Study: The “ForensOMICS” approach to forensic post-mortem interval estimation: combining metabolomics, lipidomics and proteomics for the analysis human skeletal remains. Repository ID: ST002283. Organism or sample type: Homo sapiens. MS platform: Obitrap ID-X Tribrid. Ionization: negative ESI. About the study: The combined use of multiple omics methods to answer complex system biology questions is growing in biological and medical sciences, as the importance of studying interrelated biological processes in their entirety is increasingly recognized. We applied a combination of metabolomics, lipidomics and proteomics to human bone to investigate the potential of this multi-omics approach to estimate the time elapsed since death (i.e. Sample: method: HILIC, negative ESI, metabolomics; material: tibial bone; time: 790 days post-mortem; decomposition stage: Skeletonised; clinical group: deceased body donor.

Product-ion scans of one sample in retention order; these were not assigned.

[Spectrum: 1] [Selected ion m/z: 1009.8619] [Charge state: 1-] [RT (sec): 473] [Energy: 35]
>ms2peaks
172.874,235
248.927,231
281.247,7368
299.258,1191
309.103,242
408.998,259
563.450,339
563.502,10000
903.717,260
$$$$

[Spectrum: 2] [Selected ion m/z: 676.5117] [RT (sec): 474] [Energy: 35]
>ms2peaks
112.985,10000
152.172,2236
184.124,2056
208.255,2106
278.908,2039
289.972,1891
455.747,2101
481.300,2155
517.227,2109
598.029,2233
$$$$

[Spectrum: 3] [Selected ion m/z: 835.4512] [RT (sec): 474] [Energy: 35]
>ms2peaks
112.985,4482
274.948,1609
281.248,3105
399.792,1639
435.171,1957
447.025,1998
631.489,5347
699.558,10000
767.400,1945
789.603,4114
$$$$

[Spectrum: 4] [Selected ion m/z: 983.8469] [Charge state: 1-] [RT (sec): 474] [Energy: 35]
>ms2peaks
194.870,6646
355.154,6670
402.037,7002
516.432,7563
537.483,9346
592.143,6929
638.325,8501
702.562,7373
714.317,7588
894.519,10000
$$$$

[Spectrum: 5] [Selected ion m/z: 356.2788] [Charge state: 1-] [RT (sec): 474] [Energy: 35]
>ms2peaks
225.222,1250
230.883,1061
236.124,1073
321.004,1178
356.279,10000
$$$$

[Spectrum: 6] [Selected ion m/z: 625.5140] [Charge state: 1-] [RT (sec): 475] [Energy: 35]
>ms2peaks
92.957,4836
221.154,5728
236.104,10000
267.839,5269
370.992,4907
456.678,4902
470.910,5874
579.259,6069
$$$$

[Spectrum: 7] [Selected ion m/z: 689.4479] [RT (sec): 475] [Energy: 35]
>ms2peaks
102.956,6343
209.900,3567
281.246,5840
290.876,3411
380.809,3901
400.197,3669
463.288,4968
553.337,8896
621.461,10000
643.384,6411
$$$$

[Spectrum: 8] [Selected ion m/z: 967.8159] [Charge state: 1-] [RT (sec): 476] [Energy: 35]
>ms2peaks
281.248,7354
321.028,2949
375.249,2542
420.110,2759
563.503,10000
604.194,2722
677.978,2805
792.934,2739
793.035,2749
851.574,3223
$$$$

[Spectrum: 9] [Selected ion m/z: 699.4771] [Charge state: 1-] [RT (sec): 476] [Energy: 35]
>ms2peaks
109.866,767
112.986,3816
281.249,10000
299.260,1393
541.754,1125
552.885,928
563.507,1511
631.495,8433
$$$$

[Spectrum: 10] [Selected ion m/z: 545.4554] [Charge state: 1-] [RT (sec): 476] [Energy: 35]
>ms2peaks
99.134,651
150.156,764
320.796,732
348.155,710
481.298,2148
487.415,1801
499.308,2637
536.233,699
545.456,10000
$$$$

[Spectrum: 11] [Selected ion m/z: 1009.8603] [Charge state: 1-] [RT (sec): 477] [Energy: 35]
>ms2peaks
114.845,2808
152.053,3896
170.042,3770
281.247,10000
343.112,4424
360.796,4873
563.501,9233
774.565,5645
$$$$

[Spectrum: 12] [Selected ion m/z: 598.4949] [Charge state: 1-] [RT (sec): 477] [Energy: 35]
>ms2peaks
152.096,5903
174.956,6001
228.907,4717
260.896,4966
335.737,5205
343.194,4905
598.497,10000
$$$$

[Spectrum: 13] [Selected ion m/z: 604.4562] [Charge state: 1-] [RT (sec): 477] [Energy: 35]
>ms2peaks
76.957,220
112.985,304
180.845,259
198.022,251
251.767,247
356.279,10000
$$$$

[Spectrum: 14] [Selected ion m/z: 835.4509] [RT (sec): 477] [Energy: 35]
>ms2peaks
144.851,1620
169.867,2186
169.919,1820
230.776,2161
234.042,2484
399.338,2252
450.366,2678
695.486,2739
699.558,10000
789.607,4973
$$$$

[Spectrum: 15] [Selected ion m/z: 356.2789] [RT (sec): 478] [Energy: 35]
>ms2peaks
85.925,1521
115.073,1311
149.948,1362
270.738,1334
308.347,1327
356.279,10000
$$$$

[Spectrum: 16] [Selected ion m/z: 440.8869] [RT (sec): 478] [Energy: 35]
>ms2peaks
76.048,743
118.926,779
146.960,3372
174.955,10000
208.842,917
279.782,784
298.235,941
301.212,908
304.913,8657
420.315,738
$$$$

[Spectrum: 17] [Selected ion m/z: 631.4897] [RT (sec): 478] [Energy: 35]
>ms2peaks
85.021,922
125.874,812
135.010,913
218.121,860
281.247,10000
299.258,1571
363.932,1062
468.890,904
563.505,1975
631.490,9307
$$$$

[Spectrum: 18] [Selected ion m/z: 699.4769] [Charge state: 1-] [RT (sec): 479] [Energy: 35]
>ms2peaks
100.934,2098
101.934,2076
112.986,4053
158.975,2947
240.911,1884
281.249,8535
299.258,2175
563.505,2074
631.495,10000
699.484,2061
$$$$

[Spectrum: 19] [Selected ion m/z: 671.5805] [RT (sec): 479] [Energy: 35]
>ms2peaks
87.913,8350
106.077,8325
150.969,10000
156.974,8369
164.840,8145
181.195,8569
217.959,8325
308.147,8115
356.264,9351
552.025,8804
$$$$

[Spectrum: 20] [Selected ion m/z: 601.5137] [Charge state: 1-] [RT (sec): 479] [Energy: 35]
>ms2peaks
134.086,8823
182.109,8354
199.813,8462
279.075,8320
282.875,8115
396.343,10000
451.401,7783
465.270,8286
$$$$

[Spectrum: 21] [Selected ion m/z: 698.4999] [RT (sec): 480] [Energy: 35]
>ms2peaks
100.934,8691
115.921,5850
158.976,10000
195.821,667
245.087,700
317.737,675
386.887,720
433.424,773
465.515,718
511.326,743
$$$$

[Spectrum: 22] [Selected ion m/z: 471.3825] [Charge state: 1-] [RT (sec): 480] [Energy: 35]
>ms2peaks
96.960,828
104.090,501
139.006,1692
175.112,617
191.812,487
201.091,977
210.153,500
212.865,551
282.101,569
471.383,10000
$$$$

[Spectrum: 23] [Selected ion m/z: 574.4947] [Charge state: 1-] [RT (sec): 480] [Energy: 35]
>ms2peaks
93.856,1929
114.844,1810
185.850,1525
291.823,1835
328.382,1838
334.889,1954
344.288,2130
478.404,1791
574.495,10000
$$$$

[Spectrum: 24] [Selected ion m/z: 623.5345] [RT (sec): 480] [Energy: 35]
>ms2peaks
84.009,10000
181.142,6675
201.783,6978
284.221,6689
538.518,7842
$$$$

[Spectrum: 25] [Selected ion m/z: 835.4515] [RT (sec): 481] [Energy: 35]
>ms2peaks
145.176,1284
150.176,1511
211.006,1426
246.313,1533
264.003,1685
270.916,1676
364.411,1663
551.463,1595
699.558,10000
789.609,7695
$$$$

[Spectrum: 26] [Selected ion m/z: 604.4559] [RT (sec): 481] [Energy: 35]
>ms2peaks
82.050,1613
112.985,1744
130.928,1604
155.802,1747
249.978,1583
335.691,1731
356.279,10000
597.028,1730
$$$$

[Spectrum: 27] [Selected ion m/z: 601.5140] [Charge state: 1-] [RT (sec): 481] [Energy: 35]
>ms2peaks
105.126,9443
120.966,7373
189.943,10000
300.011,9258
383.122,9736
576.086,8784
$$$$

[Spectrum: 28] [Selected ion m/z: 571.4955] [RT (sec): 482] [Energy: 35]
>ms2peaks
245.188,7085
312.835,6641
392.237,8306
393.234,9053
525.332,10000
$$$$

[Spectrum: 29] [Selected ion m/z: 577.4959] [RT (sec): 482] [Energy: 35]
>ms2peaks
174.955,7656
183.936,2202
187.139,2288
200.109,2146
296.949,2145
304.913,10000
370.705,2002
379.202,2128
534.907,2231
577.491,2410
$$$$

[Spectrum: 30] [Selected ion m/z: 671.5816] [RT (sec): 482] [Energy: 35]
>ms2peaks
93.926,8140
101.969,8877
320.223,9141
332.904,8857
408.139,8442
461.933,10000
542.380,9502
591.544,8433
600.907,8716
608.191,9365
$$$$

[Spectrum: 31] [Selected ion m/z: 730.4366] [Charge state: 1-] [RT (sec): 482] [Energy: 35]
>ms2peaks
155.902,612
305.251,638
376.243,739
462.288,4099
463.290,6099
552.338,2620
553.341,8384
594.383,955
595.389,7773
685.438,10000
$$$$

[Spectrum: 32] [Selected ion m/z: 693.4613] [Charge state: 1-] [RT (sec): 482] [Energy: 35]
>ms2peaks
153.022,681
381.194,917
383.210,2178
411.204,2349
539.347,638
629.323,743
629.521,1570
647.335,810
647.533,4624
693.460,10000
$$$$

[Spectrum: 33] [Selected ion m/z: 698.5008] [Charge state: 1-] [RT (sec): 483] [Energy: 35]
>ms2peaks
100.934,7651
115.921,6504
116.929,312
158.976,10000
186.851,239
210.789,244
368.993,246
384.186,294
413.165,237
567.126,245
$$$$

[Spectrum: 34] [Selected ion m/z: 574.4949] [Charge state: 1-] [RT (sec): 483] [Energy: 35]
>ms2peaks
88.956,6646
174.956,10000
400.718,6943
506.212,6768
$$$$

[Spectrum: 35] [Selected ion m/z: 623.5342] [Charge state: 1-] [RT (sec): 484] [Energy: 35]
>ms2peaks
84.009,8555
249.969,2959
262.743,2876
330.722,3062
444.814,3047
448.389,2812
494.709,2783
495.074,3164
538.519,10000
616.049,3059
$$$$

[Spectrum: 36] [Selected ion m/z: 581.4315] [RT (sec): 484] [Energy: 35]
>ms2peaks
80.072,6333
157.126,5527
182.993,6245
334.101,6040
535.518,10000
$$$$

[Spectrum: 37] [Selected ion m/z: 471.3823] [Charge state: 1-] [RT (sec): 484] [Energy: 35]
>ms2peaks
102.134,970
132.171,1027
139.006,2883
334.106,1095
345.983,1025
355.148,983
366.250,970
401.755,1212
450.322,1063
471.383,10000
$$$$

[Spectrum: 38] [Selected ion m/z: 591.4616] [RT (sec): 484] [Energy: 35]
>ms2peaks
128.106,7717
154.044,7242
155.988,7303
182.989,6989
308.268,10000
442.484,8486
$$$$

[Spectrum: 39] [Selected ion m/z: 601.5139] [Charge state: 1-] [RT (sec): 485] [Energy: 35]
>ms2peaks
211.189,9331
211.840,8755
416.254,8271
443.500,10000
463.900,7861
547.136,7720
$$$$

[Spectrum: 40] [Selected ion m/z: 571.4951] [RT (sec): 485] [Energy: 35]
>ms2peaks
208.030,6807
304.912,8271
393.232,10000
525.328,9365
$$$$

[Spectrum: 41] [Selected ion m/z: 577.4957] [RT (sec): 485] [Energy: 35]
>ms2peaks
170.172,2133
174.955,8052
189.946,1960
299.051,2227
304.912,10000
381.858,2478
438.497,2207
455.359,2483
501.260,2068
512.615,2108
$$$$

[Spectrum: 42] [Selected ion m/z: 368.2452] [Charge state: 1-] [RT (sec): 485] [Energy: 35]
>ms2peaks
74.003,5285
88.081,4304
91.903,3878
132.154,4620
192.042,3864
199.044,5556
224.076,9198
229.258,4582
296.099,4909
324.091,10000
$$$$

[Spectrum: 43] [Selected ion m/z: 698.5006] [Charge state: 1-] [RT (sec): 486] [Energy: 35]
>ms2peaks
97.873,807
100.934,8677
115.921,5669
129.138,834
158.976,10000
216.929,837
329.281,988
380.036,903
456.061,992
648.647,896
$$$$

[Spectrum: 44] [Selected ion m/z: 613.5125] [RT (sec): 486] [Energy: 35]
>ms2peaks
118.880,7544
161.951,9258
225.024,7773
271.719,9102
368.269,8770
535.134,9219
570.563,10000
577.350,8701
$$$$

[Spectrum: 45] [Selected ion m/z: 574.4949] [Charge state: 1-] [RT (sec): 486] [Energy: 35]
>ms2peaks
130.047,9590
201.028,9458
295.367,8203
332.401,8857
510.013,10000
$$$$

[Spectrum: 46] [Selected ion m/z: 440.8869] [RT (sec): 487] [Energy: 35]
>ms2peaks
87.104,635
99.001,612
146.854,695
146.960,2769
158.990,662
174.955,9282
184.158,669
220.960,667
304.913,10000
$$$$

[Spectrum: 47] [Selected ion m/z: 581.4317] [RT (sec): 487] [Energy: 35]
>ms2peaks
77.953,8826
100.927,9353
145.959,10000
208.049,7488
279.967,9331
333.080,9770
446.503,9539
540.318,9517
$$$$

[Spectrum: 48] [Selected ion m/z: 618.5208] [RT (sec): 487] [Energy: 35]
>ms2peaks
85.889,4087
224.943,3411
450.727,3328
482.296,7964
572.346,10000
$$$$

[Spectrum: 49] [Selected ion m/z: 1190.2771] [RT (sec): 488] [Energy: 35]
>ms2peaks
119.845,5078
133.176,6963
133.890,6353
139.047,6211
166.954,6929
218.127,7681
375.753,8394
411.415,10000
480.568,9927
573.466,8599
$$$$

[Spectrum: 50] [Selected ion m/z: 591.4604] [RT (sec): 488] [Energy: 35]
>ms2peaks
99.136,8745
433.851,10000
462.182,8375
$$$$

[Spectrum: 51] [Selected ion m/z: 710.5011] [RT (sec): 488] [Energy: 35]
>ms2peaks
100.934,10000
112.986,1959
115.921,2749
158.976,10000
183.952,1124
228.880,1216
247.980,1263
373.123,1198
416.857,1171
663.983,1128
$$$$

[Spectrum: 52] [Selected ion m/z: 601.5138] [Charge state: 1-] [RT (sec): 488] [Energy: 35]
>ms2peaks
81.073,7920
87.005,7314
160.938,7856
162.961,8345
183.855,8647
201.129,7344
255.165,7944
266.170,10000
392.724,8584
590.110,7993
$$$$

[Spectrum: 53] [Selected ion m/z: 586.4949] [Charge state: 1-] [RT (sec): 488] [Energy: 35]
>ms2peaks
90.923,9492
112.944,8843
124.137,10000
126.932,9648
140.876,9404
148.006,8647
153.003,8130
293.717,9458
$$$$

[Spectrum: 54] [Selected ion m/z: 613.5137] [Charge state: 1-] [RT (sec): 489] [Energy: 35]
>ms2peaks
98.126,8496
137.051,7017
214.002,6753
219.043,7690
519.081,10000
534.807,7651
$$$$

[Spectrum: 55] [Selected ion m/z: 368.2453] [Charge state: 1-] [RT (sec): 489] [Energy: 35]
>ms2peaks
71.102,2338
158.128,2588
199.044,3486
224.076,5513
276.932,2097
296.098,5361
324.092,10000
$$$$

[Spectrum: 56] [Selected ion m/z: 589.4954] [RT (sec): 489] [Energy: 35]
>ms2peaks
88.899,517
112.985,2208
180.972,585
248.900,820
248.960,1277
256.994,652
281.247,1572
299.258,1797
307.263,10000
582.505,601
$$$$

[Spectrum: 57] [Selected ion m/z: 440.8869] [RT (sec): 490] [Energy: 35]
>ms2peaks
70.922,537
140.032,578
146.960,2974
174.955,10000
254.214,569
304.913,7290
$$$$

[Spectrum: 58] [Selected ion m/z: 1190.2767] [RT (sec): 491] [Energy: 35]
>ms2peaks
151.121,7568
171.020,9961
218.171,8442
224.119,7793
274.739,8877
285.061,9512
414.101,8911
469.823,9351
564.409,9438
729.486,10000
$$$$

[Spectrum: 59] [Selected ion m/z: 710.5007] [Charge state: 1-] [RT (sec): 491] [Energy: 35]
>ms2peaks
100.934,9209
115.921,5640
158.976,10000
230.235,577
239.898,618
354.982,636
429.106,623
540.867,662
557.492,650
642.761,682
$$$$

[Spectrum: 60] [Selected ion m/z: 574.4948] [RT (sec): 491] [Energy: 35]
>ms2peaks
191.850,9478
262.792,9590
378.344,10000
424.458,9575
$$$$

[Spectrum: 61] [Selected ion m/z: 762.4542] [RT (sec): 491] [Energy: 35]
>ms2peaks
84.869,4329
100.116,5000
103.959,4368
112.125,5952
121.108,6890
177.842,9263
261.828,9087
318.191,10000
$$$$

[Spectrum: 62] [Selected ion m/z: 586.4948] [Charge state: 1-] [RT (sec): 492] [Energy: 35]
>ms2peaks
210.998,3328
325.957,2617
352.334,2612
480.293,2988
514.137,2595
540.351,4373
540.523,5312
586.494,10000
$$$$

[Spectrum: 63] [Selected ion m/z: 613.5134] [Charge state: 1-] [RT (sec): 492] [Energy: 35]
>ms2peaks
82.896,7427
85.059,10000
157.809,8218
206.016,9556
553.264,9688
561.498,9502
$$$$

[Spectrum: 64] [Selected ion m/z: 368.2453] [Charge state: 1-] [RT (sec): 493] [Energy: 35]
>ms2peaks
101.115,1953
199.045,3008
224.076,4780
268.065,2301
296.097,3481
302.095,2202
324.092,10000
345.368,2216
$$$$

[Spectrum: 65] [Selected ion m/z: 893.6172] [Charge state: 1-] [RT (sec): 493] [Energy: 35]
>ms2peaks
138.838,1270
155.974,1162
255.232,6494
283.263,3564
323.097,10000
323.963,1373
448.734,1263
505.497,3625
579.335,5322
735.631,1688
$$$$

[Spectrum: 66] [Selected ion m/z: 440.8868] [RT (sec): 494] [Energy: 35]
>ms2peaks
68.046,626
146.960,2754
174.955,10000
304.913,9468
394.098,674
$$$$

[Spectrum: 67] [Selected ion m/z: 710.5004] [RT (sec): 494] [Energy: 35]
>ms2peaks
100.934,10000
112.986,2786
115.921,3191
127.889,2223
135.970,2351
158.976,7720
172.991,2446
339.727,2422
526.655,2433
699.371,2842
$$$$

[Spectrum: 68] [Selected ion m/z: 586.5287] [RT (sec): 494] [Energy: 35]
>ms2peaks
123.137,3398
139.006,3655
462.123,3430
523.264,3276
540.525,10000
$$$$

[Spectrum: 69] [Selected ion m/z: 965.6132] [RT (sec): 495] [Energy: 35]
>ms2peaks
112.985,9126
270.855,6812
363.991,7354
427.135,8901
487.869,7759
769.624,10000
793.894,7534
$$$$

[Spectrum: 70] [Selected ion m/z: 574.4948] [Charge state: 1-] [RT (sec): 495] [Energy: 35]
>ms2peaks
167.114,7490
278.046,7261
309.178,7280
455.983,7451
528.274,10000
$$$$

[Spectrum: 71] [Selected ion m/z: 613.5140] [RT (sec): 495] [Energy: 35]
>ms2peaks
88.104,10000
113.139,8735
163.808,9565
183.128,9307
294.073,8779
317.302,9619
367.103,8540
$$$$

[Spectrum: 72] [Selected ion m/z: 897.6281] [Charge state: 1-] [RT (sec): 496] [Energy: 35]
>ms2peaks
112.985,10000
222.780,2720
400.841,3186
449.320,3059
464.522,2954
525.380,2820
713.534,2725
722.970,2952
761.423,3630
769.625,5420
$$$$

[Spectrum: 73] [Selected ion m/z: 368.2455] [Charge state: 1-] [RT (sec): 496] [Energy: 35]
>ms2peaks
168.156,2397
224.076,6009
225.168,2296
296.097,7168
301.180,2520
309.245,2726
319.775,2675
324.092,10000
$$$$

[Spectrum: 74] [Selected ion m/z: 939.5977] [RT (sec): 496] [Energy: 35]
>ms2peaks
112.985,10000
155.138,5898
174.989,7334
261.256,6929
366.667,8477
503.261,9077
503.588,7881
705.833,8223
743.608,8159
761.417,8608
$$$$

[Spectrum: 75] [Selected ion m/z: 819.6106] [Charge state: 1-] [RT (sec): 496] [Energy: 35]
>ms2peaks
121.847,1444
179.973,1614
239.187,2008
266.003,1846
358.710,1935
365.154,1968
665.491,2251
769.620,10000
773.625,3137
812.424,2379
$$$$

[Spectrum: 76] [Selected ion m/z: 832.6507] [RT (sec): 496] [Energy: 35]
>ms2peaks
112.985,4431
131.168,1630
281.247,3469
300.361,1981
348.315,1790
368.850,2161
654.349,4041
772.628,5742
786.445,10000
805.585,2344
$$$$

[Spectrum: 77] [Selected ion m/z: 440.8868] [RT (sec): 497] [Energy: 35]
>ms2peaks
79.983,851
90.960,762
133.859,792
146.960,2803
174.955,9434
250.757,935
263.179,856
282.893,804
304.913,10000
308.839,890
$$$$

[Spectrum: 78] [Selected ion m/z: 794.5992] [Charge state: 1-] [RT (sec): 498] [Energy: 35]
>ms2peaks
111.085,1113
139.903,1241
146.917,1305
193.048,1547
301.040,1741
415.679,1669
444.062,1642
475.351,1573
704.524,1797
744.607,10000
$$$$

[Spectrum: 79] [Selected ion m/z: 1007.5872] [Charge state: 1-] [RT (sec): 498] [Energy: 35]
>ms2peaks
112.985,10000
230.881,6831
361.232,6870
474.183,6172
512.126,8091
514.488,6968
660.062,6606
810.178,7437
894.822,8135
1004.891,6841
$$$$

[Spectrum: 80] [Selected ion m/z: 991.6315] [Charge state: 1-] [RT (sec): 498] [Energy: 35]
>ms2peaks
109.977,3291
112.985,10000
119.891,3228
261.827,5396
281.235,4783
423.699,5210
507.899,5176
572.987,5190
795.638,9902
867.913,5288
$$$$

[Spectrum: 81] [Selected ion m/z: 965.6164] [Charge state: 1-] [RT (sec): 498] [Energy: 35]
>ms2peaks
112.985,10000
200.013,7139
232.816,7207
236.875,8540
613.806,8740
655.917,8110
$$$$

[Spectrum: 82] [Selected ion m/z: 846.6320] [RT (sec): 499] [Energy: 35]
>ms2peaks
189.013,1760
207.888,1705
229.227,1873
251.242,1770
365.320,1824
388.184,1675
488.685,1758
641.167,2123
747.042,1962
796.639,10000
$$$$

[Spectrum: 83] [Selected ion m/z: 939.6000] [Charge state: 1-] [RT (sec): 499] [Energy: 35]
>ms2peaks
112.985,10000
164.165,2749
180.971,2917
311.701,2974
323.303,2556
504.450,2798
527.836,2935
743.605,7207
761.426,3916
884.315,2666
$$$$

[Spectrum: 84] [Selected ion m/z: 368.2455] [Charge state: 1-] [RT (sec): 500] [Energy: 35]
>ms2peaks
199.044,3320
224.076,5913
296.097,4082
324.091,10000
$$$$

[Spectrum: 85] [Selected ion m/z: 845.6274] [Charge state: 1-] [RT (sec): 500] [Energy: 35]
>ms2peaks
158.974,845
168.042,753
274.852,839
324.018,735
328.203,758
339.331,731
351.264,746
453.416,817
498.880,742
795.636,10000
$$$$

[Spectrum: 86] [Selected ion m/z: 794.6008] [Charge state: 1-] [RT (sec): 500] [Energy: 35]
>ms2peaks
116.138,1439
116.902,1149
132.013,1287
275.158,1936
307.698,1892
349.212,1896
454.860,1876
564.944,1866
744.607,10000
791.975,2179
$$$$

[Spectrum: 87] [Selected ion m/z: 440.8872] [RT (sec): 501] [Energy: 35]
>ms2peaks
70.970,684
146.960,3176
174.955,10000
178.782,623
211.944,645
304.913,7944
$$$$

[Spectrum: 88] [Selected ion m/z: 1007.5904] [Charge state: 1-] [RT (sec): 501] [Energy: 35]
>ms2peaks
112.985,9102
117.067,5947
120.854,6646
140.045,6738
175.914,8208
230.034,8511
263.896,8511
317.760,8926
341.356,9375
560.080,10000
$$$$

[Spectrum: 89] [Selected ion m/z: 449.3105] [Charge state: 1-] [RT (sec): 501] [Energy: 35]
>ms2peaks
73.006,7070
171.966,8906
207.824,10000
221.749,7993
269.953,8809
293.307,8848
336.276,9526
337.174,8149
$$$$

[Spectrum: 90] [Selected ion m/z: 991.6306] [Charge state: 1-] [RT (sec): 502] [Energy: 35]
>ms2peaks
111.018,2006
112.985,10000
147.837,2323
168.042,3105
264.967,2427
707.992,3330
795.635,8564
$$$$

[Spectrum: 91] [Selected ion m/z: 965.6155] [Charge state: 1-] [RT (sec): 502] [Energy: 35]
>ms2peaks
112.985,10000
250.223,4268
270.862,4082
285.124,4417
331.658,4121
604.385,4851
769.620,6631
821.487,4355
825.436,5068
949.352,4390
$$$$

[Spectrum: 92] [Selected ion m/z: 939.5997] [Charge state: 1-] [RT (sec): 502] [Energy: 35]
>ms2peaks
108.080,2581
112.985,4138
128.121,3347
221.801,4194
265.787,4668
469.032,4626
490.465,5454
893.622,10000
932.406,5190
$$$$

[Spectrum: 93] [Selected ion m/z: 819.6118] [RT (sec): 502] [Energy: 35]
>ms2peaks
99.048,637
163.112,991
429.273,1136
713.301,1206
736.805,1364
769.620,10000
$$$$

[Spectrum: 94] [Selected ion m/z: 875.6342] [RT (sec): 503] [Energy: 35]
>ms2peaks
143.107,1064
184.976,1031
191.047,901
202.905,826
255.231,4294
283.263,3608
473.150,1093
547.499,922
609.879,824
875.635,10000
$$$$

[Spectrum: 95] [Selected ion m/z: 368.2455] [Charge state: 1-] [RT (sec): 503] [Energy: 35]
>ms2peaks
96.067,2047
124.948,1812
156.998,2560
184.130,1712
199.044,2987
224.076,4113
269.962,1980
296.096,4270
324.092,10000
$$$$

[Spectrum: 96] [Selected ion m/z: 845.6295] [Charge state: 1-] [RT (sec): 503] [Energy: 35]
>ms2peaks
97.100,1658
100.134,1742
100.933,2084
115.022,3076
137.930,2268
201.136,2817
341.880,2944
549.929,3372
796.640,10000
$$$$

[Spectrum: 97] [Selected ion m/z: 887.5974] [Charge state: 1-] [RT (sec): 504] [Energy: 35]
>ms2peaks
262.148,8721
272.319,9331
424.162,8901
470.300,9131
475.045,8081
494.111,8447
522.652,9629
561.179,8213
686.055,10000
846.452,8091
$$$$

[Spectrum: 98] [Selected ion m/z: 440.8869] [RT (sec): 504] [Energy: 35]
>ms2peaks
119.873,571
133.827,807
146.960,4456
174.955,9219
198.921,633
304.913,10000
375.823,620
$$$$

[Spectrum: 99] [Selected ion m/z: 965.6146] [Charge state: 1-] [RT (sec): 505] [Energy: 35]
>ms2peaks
112.985,8032
267.744,3718
375.988,3752
404.397,4133
520.639,3530
591.201,3755
769.620,10000
838.760,3857
877.090,4302
947.352,4250
$$$$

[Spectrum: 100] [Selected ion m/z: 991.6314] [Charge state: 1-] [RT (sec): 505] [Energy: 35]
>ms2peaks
112.985,7842
328.664,7837
438.790,8350
468.260,8076
608.168,7310
625.218,7720
648.541,7886
795.635,10000
869.179,7368
981.756,8506
$$$$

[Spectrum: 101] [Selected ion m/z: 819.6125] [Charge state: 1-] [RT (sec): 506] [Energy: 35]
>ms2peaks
184.955,1708
222.976,1849
269.850,1628
272.203,1655
281.717,1797
411.291,2269
503.971,1798
590.789,1886
728.589,2140
769.618,10000
$$$$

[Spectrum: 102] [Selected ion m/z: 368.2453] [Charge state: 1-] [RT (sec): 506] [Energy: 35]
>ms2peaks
144.062,2432
215.200,2592
224.076,5729
296.097,3456
319.121,2580
324.092,10000
$$$$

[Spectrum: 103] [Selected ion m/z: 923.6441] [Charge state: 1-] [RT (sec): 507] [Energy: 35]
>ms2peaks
100.933,1886
101.077,2115
112.985,10000
338.211,3208
702.742,3936
783.484,4141
795.635,8838
$$$$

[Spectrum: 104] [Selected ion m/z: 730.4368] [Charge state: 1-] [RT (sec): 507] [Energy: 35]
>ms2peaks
191.904,566
207.831,607
462.289,2966
463.290,6060
490.332,674
552.339,1833
553.341,7466
594.382,790
595.388,6011
685.439,10000
$$$$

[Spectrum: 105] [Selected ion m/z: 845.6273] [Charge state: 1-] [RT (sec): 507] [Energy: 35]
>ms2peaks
137.888,6118
148.166,5991
202.099,7183
236.200,6753
282.214,7886
362.008,7090
411.127,7246
446.656,7500
480.898,7061
725.732,10000
$$$$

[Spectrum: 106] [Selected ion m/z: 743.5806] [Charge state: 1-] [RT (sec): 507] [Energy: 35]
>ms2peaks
126.926,3899
217.827,4834
221.808,4604
291.746,4900
591.667,5903
596.651,5542
647.320,5615
697.385,10000
729.053,5674
$$$$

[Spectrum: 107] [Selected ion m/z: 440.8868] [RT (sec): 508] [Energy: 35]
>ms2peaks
103.889,561
111.871,568
146.960,3621
174.955,10000
304.913,8828
316.829,659
361.655,620
$$$$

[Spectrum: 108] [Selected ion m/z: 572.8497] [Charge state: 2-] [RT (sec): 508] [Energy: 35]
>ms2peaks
147.302,2844
147.312,5278
147.321,2783
164.926,4568
173.405,10000
174.955,5630
232.914,3438
242.942,3074
368.888,3242
526.336,3074
$$$$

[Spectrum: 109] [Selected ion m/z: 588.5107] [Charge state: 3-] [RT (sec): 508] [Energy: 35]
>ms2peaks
173.405,10000
217.265,1013
248.960,1602
250.344,1021
312.951,1245
316.945,1503
568.341,1177
588.510,2766
1157.370,1509
1228.745,1473
$$$$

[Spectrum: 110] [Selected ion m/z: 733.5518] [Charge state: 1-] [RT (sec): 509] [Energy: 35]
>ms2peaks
274.253,2820
283.779,3032
287.010,3167
359.323,3032
463.287,5054
554.332,4170
627.521,6011
687.432,10000
687.575,9595
723.820,3040
$$$$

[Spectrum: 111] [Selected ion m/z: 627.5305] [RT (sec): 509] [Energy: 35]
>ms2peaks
115.932,9604
181.900,9355
203.115,9927
225.970,9282
372.004,10000
374.397,9668
$$$$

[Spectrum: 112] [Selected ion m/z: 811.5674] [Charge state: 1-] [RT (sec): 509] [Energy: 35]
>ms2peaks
112.985,10000
123.099,3831
129.123,3213
149.093,4424
149.114,3994
158.169,3687
282.924,4810
434.412,4690
569.176,5566
696.307,5596
$$$$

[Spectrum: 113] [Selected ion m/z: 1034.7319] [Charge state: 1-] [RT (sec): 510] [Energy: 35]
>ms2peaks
114.849,754
214.202,1154
336.303,1394
614.815,1552
682.153,1638
721.659,1268
721.898,1355
989.729,10000
$$$$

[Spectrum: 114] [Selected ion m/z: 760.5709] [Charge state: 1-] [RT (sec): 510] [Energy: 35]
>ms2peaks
112.985,10000
131.022,7148
149.099,7783
212.257,8867
238.863,8188
294.092,9082
371.926,8281
372.099,8320
437.743,8853
534.616,9541
$$$$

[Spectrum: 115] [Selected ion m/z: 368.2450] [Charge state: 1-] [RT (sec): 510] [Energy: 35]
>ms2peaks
62.898,2175
64.945,2021
86.966,2386
92.938,2083
199.044,3057
224.076,6050
253.265,2260
296.097,7031
324.092,10000
$$$$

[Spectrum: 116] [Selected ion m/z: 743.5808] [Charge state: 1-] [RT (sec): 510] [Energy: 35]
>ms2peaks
86.070,2812
109.126,2881
145.043,3235
161.125,3560
258.045,4390
320.953,4963
399.197,5210
474.807,4529
591.991,5493
697.384,10000
$$$$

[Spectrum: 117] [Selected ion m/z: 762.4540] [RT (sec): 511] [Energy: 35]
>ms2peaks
157.163,6016
157.958,6416
161.836,6250
169.870,7593
255.087,9941
283.319,8291
328.184,8418
443.866,9961
602.944,10000
726.482,8535
$$$$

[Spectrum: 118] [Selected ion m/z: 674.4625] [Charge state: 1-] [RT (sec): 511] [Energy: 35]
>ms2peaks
135.027,337
228.929,405
234.127,342
261.131,1140
481.439,431
543.389,493
558.409,10000
558.483,352
660.950,370
674.461,6162
$$$$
